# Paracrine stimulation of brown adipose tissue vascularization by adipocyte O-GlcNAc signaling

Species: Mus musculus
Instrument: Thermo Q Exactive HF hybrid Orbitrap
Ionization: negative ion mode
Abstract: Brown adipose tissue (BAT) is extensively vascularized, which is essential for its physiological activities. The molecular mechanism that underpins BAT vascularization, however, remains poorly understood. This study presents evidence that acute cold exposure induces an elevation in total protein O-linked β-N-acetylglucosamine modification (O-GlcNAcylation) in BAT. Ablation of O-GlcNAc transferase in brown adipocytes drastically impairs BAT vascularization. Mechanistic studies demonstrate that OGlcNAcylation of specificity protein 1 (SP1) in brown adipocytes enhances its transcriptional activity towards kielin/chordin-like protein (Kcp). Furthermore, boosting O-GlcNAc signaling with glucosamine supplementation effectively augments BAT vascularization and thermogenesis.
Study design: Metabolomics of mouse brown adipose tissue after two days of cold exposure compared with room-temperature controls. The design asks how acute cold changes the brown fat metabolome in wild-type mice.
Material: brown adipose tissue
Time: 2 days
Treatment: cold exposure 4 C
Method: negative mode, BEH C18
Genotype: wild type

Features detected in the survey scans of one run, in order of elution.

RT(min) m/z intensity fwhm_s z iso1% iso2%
5.51 101.024 8.4e4 13 - - -
5.53 183.103 2.5e4 3 - - -
5.54 126.905 5.5e4 19 - - -
5.56 184.098 5.7e4 3 1 10 -
5.57 173.118 4.2e4 4 - - -
5.57 467.181 2.0e4 3 - - -
5.57 440.163 1.6e4 3 - - -
5.58 121.030 1.1e5 10 - - -
5.58 101.024 8.0e4 3 - - -
5.58 353.034 4.5e4 3 - - -
5.62 221.082 6.2e4 3 1 16 -
5.63 75.009 2.5e5 3 - - -
5.63 105.019 2.3e4 4 - - -
5.64 126.905 5.4e4 21 - - -
5.66 158.979 1.5e5 19 - - -
5.68 100.934 7.3e4 48 - - -
5.68 172.080 3.1e4 4 - - -
5.68 200.129 2.8e4 3 - - -
5.68 256.155 1.4e4 3 - - -
5.70 101.024 8.4e4 7 - - -
5.70 343.140 2.6e4 3 - - -
5.70 161.046 1.0e5 40 - - -
5.72 218.122 1.1e5 3 1 8 5
5.72 100.934 7.3e4 5 - - -
5.72 286.109 1.6e4 3 - - -
5.73 661.853 2.9e4 3 2 66 -
5.73 145.051 2.3e4 7 - - -
5.78 112.986 3.4e5 5 - - -
5.78 239.129 2.8e4 4 1 12 -
5.79 164.927 4.4e4 166 - - -
5.79 197.118 3.0e4 4 - - -
5.79 121.030 1.2e5 13 - - -
5.79 101.024 7.9e4 7 - - -
5.80 150.002 2.2e4 5 - - -
5.81 122.025 1.4e5 233 - - -
5.81 100.934 7.5e4 4 - - -
5.81 145.051 2.2e4 4 - - -
5.82 241.073 2.6e5 3 1 13 -
5.82 165.019 2.0e5 17 - - -
5.83 357.138 2.5e4 3 - - -
5.85 124.040 6.2e4 233 - - -
5.86 294.134 1.3e5 3 1 15 -
5.86 101.024 7.9e4 5 - - -
5.87 87.009 3.7e4 69 - - -
5.88 165.019 2.0e5 3 - - -
5.89 228.160 2.2e5 3 1 12 -
5.90 100.934 8.2e4 10 - - -
5.91 229.144 1.9e5 4 1 12 -
5.93 313.111 1.1e5 3 1 16 3
5.93 335.093 1.4e4 3 - - -
5.94 357.138 2.2e4 3 - - -
5.94 145.051 2.1e4 7 - - -
5.94 273.170 1.7e4 3 - - -
5.95 206.064 2.1e4 3 - - -
5.96 274.156 2.7e4 3 - - -
5.97 126.905 6.5e4 11 - - -
5.98 158.979 1.4e5 4 - - -
6.00 101.024 7.9e4 2 - - -
6.00 231.160 2.7e4 3 - - -
6.00 225.007 1.4e4 2 - - -
6.01 197.118 2.2e4 4 - - -
6.02 257.176 2.0e4 5 - - -
6.03 100.934 7.9e4 5 - - -
6.06 130.992 5.3e4 80 - - -
6.06 242.176 2.3e4 4 - - -
6.07 165.019 2.2e5 12 - - -
6.07 338.161 2.3e4 4 - - -
6.08 101.024 7.8e4 11 - - -
6.08 301.159 4.5e4 3 1 11 -
6.08 145.051 2.5e4 8 - - -
6.10 269.103 2.0e4 3 - - -
6.11 223.028 1.0e5 3 1 4 10
6.11 103.040 4.8e4 3 - - -
6.11 241.039 2.9e4 3 - - -
6.11 224.028 1.5e4 3 - - -
6.14 199.098 3.3e4 4 1 10 -
6.14 163.077 1.5e4 3 - - -
6.15 185.118 7.0e4 4 1 11 -
6.15 173.118 5.0e4 4 - - -
6.15 187.134 4.6e4 3 1 11 -
6.16 158.979 1.4e5 4 - - -
6.17 121.030 1.3e5 4 - - -
6.17 282.936 1.9e4 163 - - -
6.18 380.158 1.6e4 3 - - -
6.18 152.035 4.5e4 4 - - -
6.19 165.019 2.3e5 8 - - -
6.19 283.155 1.9e4 3 - - -
6.20 121.030 1.4e5 6 - - -
6.20 259.933 2.0e4 192 - - -
6.23 100.934 8.8e4 8 - - -
6.23 101.024 7.4e4 4 1 7 -
6.23 183.103 2.0e4 4 - - -
6.23 148.950 1.6e4 206 - - -
6.23 284.186 1.4e4 3 - - -
6.25 165.019 2.4e5 3 - - -
6.25 200.129 1.4e5 3 1 10 -
6.27 270.171 1.7e4 4 - - -
6.30 289.069 1.6e4 4 - - -
6.31 165.019 2.5e5 5 - - -
6.31 121.030 1.5e5 6 - - -
6.31 199.134 3.3e4 6 1 10 -
6.32 300.902 1.4e4 178 - - -
6.35 231.160 2.4e4 3 - - -
6.36 102.957 9.2e4 80 - - -
6.36 222.113 1.6e4 3 - - -
6.37 423.231 6.6e4 3 1 21 -
6.37 229.144 5.6e4 4 1 14 -
6.38 101.024 7.7e4 24 - - -
6.38 193.087 2.7e4 3 - - -
6.38 201.150 1.7e4 4 - - -
6.39 226.966 5.0e4 262 1 14 -
6.39 236.096 2.6e4 3 - - -
6.40 317.154 2.8e4 3 - - -
6.40 363.160 1.4e4 3 - - -
6.41 223.028 3.3e5 3 1 5 9
6.41 173.118 1.0e5 4 1 9 -
6.41 241.039 8.8e4 3 - - -
6.41 126.905 5.2e4 14 - - -
6.41 224.028 4.8e4 3 - - -
6.41 133.051 1.8e4 158 - - -
6.41 242.038 1.4e4 2 - - -
6.42 100.934 9.6e4 16 - - -
6.43 145.051 2.3e4 23 - - -
6.43 371.153 1.7e4 5 - - -
6.44 158.979 1.3e5 4 - - -
6.45 423.231 8.0e4 3 1 21 -
6.45 178.124 6.8e4 3 1 12 -
6.46 391.231 1.7e4 3 - - -
6.47 165.019 2.6e5 8 - - -
6.47 297.171 1.8e4 3 - - -
6.47 211.098 1.7e4 4 - - -
6.48 161.046 1.1e5 19 - - -
6.49 281.116 2.1e4 3 - - -
6.50 165.092 2.1e4 3 - - -
6.51 238.145 2.0e4 3 - - -
6.51 276.160 1.6e4 3 - - -
6.52 327.127 3.5e5 3 1 14 4
6.52 236.078 2.6e4 3 - - -
6.52 188.111 1.7e4 4 - - -
6.53 349.109 4.8e4 3 1 16 -
6.56 310.163 3.1e4 3 - - -
6.57 165.019 2.8e5 13 - - -
6.57 453.242 2.5e4 2 - - -
6.57 194.119 2.0e4 3 - - -
6.57 315.181 1.9e4 3 - - -
6.58 253.144 2.5e4 4 - - -
6.58 257.176 2.4e4 3 - - -
6.61 185.118 1.8e5 3 1 9 -
6.62 121.030 1.5e5 21 - - -
6.62 158.979 1.3e5 142 1 5 -
6.62 161.046 9.4e4 7 - - -
6.62 315.175 5.6e4 3 1 18 -
6.62 145.051 2.2e4 12 - - -
6.63 227.129 1.6e5 5 1 12 -
6.63 183.139 1.4e4 4 - - -
6.64 310.931 3.8e4 214 - - -
6.64 335.059 1.4e4 3 - - -
6.65 100.934 1.0e5 10 - - -
6.65 243.160 8.2e4 4 1 13 -
6.66 274.112 2.3e4 3 - - -
6.66 253.144 2.3e4 3 - - -
6.67 475.226 2.8e4 3 1 26 -
6.67 519.216 1.4e4 3 - - -
6.68 327.218 1.5e4 4 - - -
6.69 151.026 2.8e4 6 - - -
6.70 323.186 2.0e4 4 - - -
6.70 260.015 1.5e4 4 - - -
6.70 226.145 1.4e4 3 - - -
6.71 165.019 2.8e5 3 - - -
6.71 341.197 1.5e4 3 - - -
6.72 88.040 3.6e4 259 - - -
6.74 525.295 1.4e4 2 - - -
6.75 100.934 9.5e4 3 - - -
6.75 257.176 4.0e4 3 - - -
6.75 299.186 1.3e4 3 - - -
6.76 166.051 1.8e4 4 - - -
6.76 214.145 1.5e4 4 - - -
6.77 242.943 8.1e4 246 - - -
6.77 254.176 2.1e4 3 - - -
6.77 266.052 1.6e4 3 - - -
6.79 161.046 1.0e5 8 - - -
6.79 223.134 2.4e4 4 - - -
6.80 100.934 9.5e4 3 - - -
6.80 99.009 1.5e4 297 - - -
6.81 416.895 1.4e4 123 - - -
6.83 275.150 1.4e4 3 - - -
6.84 255.160 3.8e4 4 1 14 -
6.84 187.134 2.9e4 4 - - -
6.85 322.166 1.5e4 3 - - -
6.86 165.019 2.9e5 9 - - -
6.86 218.950 3.6e4 131 - - -
6.86 369.239 3.4e4 3 - - -
6.86 386.230 3.4e4 3 - - -
6.86 324.218 1.6e4 4 - - -
6.86 359.211 1.5e4 3 - - -
6.86 422.200 1.5e4 3 - - -
6.87 100.934 9.9e4 7 - - -
6.89 239.165 1.7e4 3 - - -
6.90 378.918 2.3e4 196 - - -
6.90 350.923 1.8e4 132 - - -
6.92 101.024 7.2e4 9 - - -
6.92 325.202 5.1e4 3 1 19 -
6.92 299.132 2.4e4 3 - - -
6.93 278.187 1.4e4 3 - - -
6.93 425.229 1.4e4 3 - - -
6.94 421.187 2.3e5 4 1 25 4
6.94 121.030 1.6e5 27 - - -
6.94 411.158 3.0e4 4 1 30 43
6.94 223.028 2.0e4 3 - - -
6.94 297.171 1.9e4 3 - - -
6.94 438.177 1.8e4 4 - - -
6.94 232.915 1.8e4 204 - - -
6.96 312.089 2.0e4 2 - - -
6.96 197.118 1.7e4 7 - - -
6.96 244.101 3.2e5 3 1 11 5
6.96 165.019 3.0e5 7 - - -
6.96 255.121 1.6e5 3 1 14 -
6.96 323.109 3.4e4 3 - - -
6.96 329.079 3.2e4 3 - - -
6.96 343.158 1.8e4 3 - - -
6.96 245.092 1.8e4 3 - - -
6.96 391.096 1.4e4 3 - - -
6.96 247.101 1.3e4 3 - - -
6.97 100.934 1.0e5 4 - - -
6.97 272.111 4.9e4 3 - - -
6.97 267.160 1.4e4 5 - - -
6.98 393.228 4.6e4 3 1 25 -
6.99 161.046 1.0e5 34 - - -
6.99 165.092 3.2e4 3 - - -
6.99 239.067 2.8e4 3 - - -
7.00 231.160 2.2e4 4 - - -
7.01 329.233 1.0e5 4 1 19 -
7.02 341.143 3.5e5 3 1 18 4
7.02 363.125 5.3e4 4 1 19 -
7.02 374.255 2.3e4 4 1 21 -
7.02 179.071 1.8e4 3 - - -
7.02 431.112 1.7e4 3 - - -
7.03 215.165 2.0e4 4 - - -
7.05 165.019 2.9e5 10 - - -
7.05 211.134 2.3e5 3 1 12 -
7.05 206.057 1.9e4 3 - - -
7.06 288.164 2.3e4 3 - - -
7.06 327.218 2.2e4 10 - - -
7.06 281.143 1.7e4 3 - - -
7.06 363.225 1.4e4 3 - - -
7.07 346.235 1.5e4 3 - - -
7.08 276.127 5.9e4 3 - - -
7.08 301.213 1.9e4 3 - - -
7.08 265.144 1.6e4 3 - - -
7.08 389.229 4.5e4 3 1 17 -
7.08 372.239 3.4e4 4 1 20 -
7.08 362.210 3.1e4 3 1 20 34
7.10 329.190 5.6e4 3 1 19 -
7.10 255.160 1.5e4 4 - - -
7.11 329.233 1.0e5 6 1 19 -
7.11 267.160 6.0e4 3 1 17 -
7.11 374.255 2.5e4 5 1 26 -
7.11 226.145 2.1e4 3 - - -
7.12 256.192 3.4e4 3 - - -
7.12 223.028 1.9e4 3 - - -
7.13 101.024 7.4e4 12 - - -
7.14 283.191 1.6e4 6 - - -
7.14 326.930 1.5e4 82 - - -
7.14 250.145 1.4e4 5 - - -
7.15 187.134 2.4e5 4 1 11 -
7.15 208.145 4.4e4 4 - - -
7.16 316.208 3.5e4 2 - - -
7.16 281.176 1.7e4 4 - - -
7.17 174.956 2.8e5 21 - - -
7.17 100.934 1.0e5 10 - - -
7.17 389.229 4.4e4 3 1 17 -
7.17 372.239 4.1e4 4 - - -
7.17 362.210 2.9e4 4 - - -
7.17 354.925 2.3e4 102 - - -
7.17 195.953 1.5e4 103 - - -
7.18 391.213 2.4e5 3 1 24 -
7.18 199.134 2.9e4 9 - - -
7.18 408.203 2.2e4 2 - - -
7.18 278.143 2.0e4 3 - - -
7.18 381.184 1.4e4 3 - - -
7.19 257.176 1.1e5 3 1 13 -
7.21 185.118 4.2e4 4 - - -
7.21 353.233 2.9e4 2 - - -
7.23 325.202 4.3e4 6 1 25 -
7.23 215.165 1.8e4 4 - - -
7.24 100.934 1.1e5 4 - - -
7.24 324.218 2.8e4 4 1 22 -
7.25 405.224 6.0e4 3 1 19 -
7.25 378.205 3.2e4 3 1 16 28
7.25 388.234 2.5e4 7 1 21 -
7.25 211.134 2.3e4 4 - - -
7.25 354.229 1.7e4 6 - - -
7.25 213.056 5.9e4 3 - - -
7.25 286.937 3.0e4 116 - - -
7.25 224.129 1.7e4 5 - - -
7.26 258.942 1.6e4 102 - - -
7.27 268.192 2.9e4 5 1 14 -
7.27 239.165 2.7e4 12 - - -
7.28 313.148 2.6e4 3 - - -
7.29 311.186 7.1e4 4 1 20 -
7.30 246.153 1.4e5 4 1 13 -
7.30 343.158 4.2e4 4 1 19 -
7.30 314.141 2.7e4 4 - - -
7.30 543.299 1.7e4 3 - - -
7.31 323.223 8.9e4 3 1 21 -
7.31 209.118 1.7e4 3 - - -
7.33 165.019 2.9e5 19 - - -
7.34 221.155 3.1e5 3 1 14 -
7.34 361.163 2.7e5 3 1 19 -
7.34 378.153 2.1e5 3 1 17 -
7.34 356.171 1.3e5 3 1 21 -
7.34 100.934 1.2e5 7 - - -
7.34 329.152 1.2e5 3 1 16 34
7.34 429.151 7.5e4 3 1 23 -
7.34 220.147 6.4e4 3 - - -
7.34 351.134 6.0e4 3 1 19 29
7.34 73.295 5.8e4 3 - - -
7.34 299.186 3.6e4 3 1 19 -
7.34 587.359 3.4e4 3 - - -
7.34 497.138 2.7e4 3 - - -
7.34 213.150 2.7e4 5 - - -
7.34 419.122 1.8e4 3 - - -
7.34 73.296 1.7e4 3 - - -
7.34 446.140 1.4e4 3 - - -
7.35 431.171 2.6e4 4 - - -
7.36 223.028 5.4e4 3 - - -
7.36 299.026 2.1e4 4 - - -
7.37 313.148 8.7e4 2 1 23 -
7.37 297.171 1.8e4 4 - - -
7.39 297.047 2.5e4 3 - - -
7.39 254.176 1.5e4 4 - - -
7.40 239.165 1.2e5 3 1 12 -
7.41 241.144 1.9e4 7 - - -
7.41 295.191 1.9e4 3 - - -
7.42 239.129 2.1e5 3 1 14 -
7.42 193.087 1.4e5 4 1 11 -
7.42 195.139 6.4e4 3 1 11 -
7.42 354.229 1.5e4 4 - - -
7.43 272.186 2.6e4 3 - - -
7.43 304.213 1.4e4 4 - - -
7.44 533.311 4.6e4 3 1 37 -
7.44 476.265 3.9e4 5 1 27 -
7.44 325.148 2.8e4 3 - - -
7.44 523.282 1.4e4 2 - - -
7.45 426.145 5.5e4 3 - - -
7.45 416.116 2.7e4 3 - - -
7.45 443.135 2.2e4 3 - - -
7.45 356.244 2.2e4 4 - - -
7.45 177.092 1.8e4 3 - - -
7.45 201.150 1.7e4 11 - - -
7.46 329.233 2.5e4 6 1 25 -
7.47 129.976 2.6e5 131 - - -
7.47 355.158 8.9e4 3 1 21 -
7.47 377.140 1.6e4 3 - - -
7.47 119.947 1.7e5 172 - - -
7.47 174.002 1.8e4 16 - - -
7.47 281.176 1.4e4 7 - - -
7.48 121.944 5.8e4 145 - - -
7.50 92.928 3.9e4 172 - - -
7.51 309.170 2.9e4 3 1 18 -
7.51 453.285 2.6e4 3 1 20 -
7.51 263.165 2.3e4 4 - - -
7.51 251.165 1.7e4 9 - - -
7.52 227.165 2.1e4 8 - - -
7.53 223.134 8.9e4 3 1 16 -
7.54 420.250 1.4e5 3 1 22 -
7.54 374.245 6.6e4 3 1 25 -
7.54 437.240 5.2e4 3 1 24 -
7.55 278.143 6.0e4 3 - - -
7.55 325.202 3.5e4 4 1 23 -
7.55 974.010 2.1e4 3 2 94 -
7.56 387.214 1.3e5 3 1 20 -
7.56 360.195 8.9e4 4 1 18 27
7.56 370.223 7.3e4 3 1 17 -
7.56 324.218 6.9e4 3 - - -
7.56 451.270 2.9e4 3 - - -
7.57 285.207 3.1e4 4 - - -
7.59 235.121 1.8e5 4 1 12 -
7.59 355.187 1.6e5 4 1 18 -
7.59 297.047 7.5e4 3 - - -
7.59 353.233 4.5e4 4 1 18 -
7.59 374.255 1.7e4 6 - - -
7.59 298.046 1.5e4 3 - - -
7.60 174.956 2.7e5 7 - - -
7.60 215.165 2.0e5 3 1 14 -
7.60 221.155 1.5e5 4 1 14 -
7.60 241.181 1.4e5 4 1 14 -
7.60 292.192 3.4e4 4 - - -
7.60 343.213 2.4e4 4 - - -
7.60 239.165 2.0e4 5 - - -
7.60 84.991 2.0e4 109 - - -
7.60 228.160 1.8e4 4 - - -
7.60 369.195 1.5e4 3 - - -
7.60 307.191 1.4e4 6 - - -
7.61 121.030 2.8e5 10 - - -
7.61 100.934 1.4e5 9 - - -
7.61 201.150 1.2e5 3 - - -
7.61 553.342 9.8e4 3 1 28 -
7.61 270.207 9.2e4 3 1 17 -
7.61 204.973 7.6e4 7 1 8 31
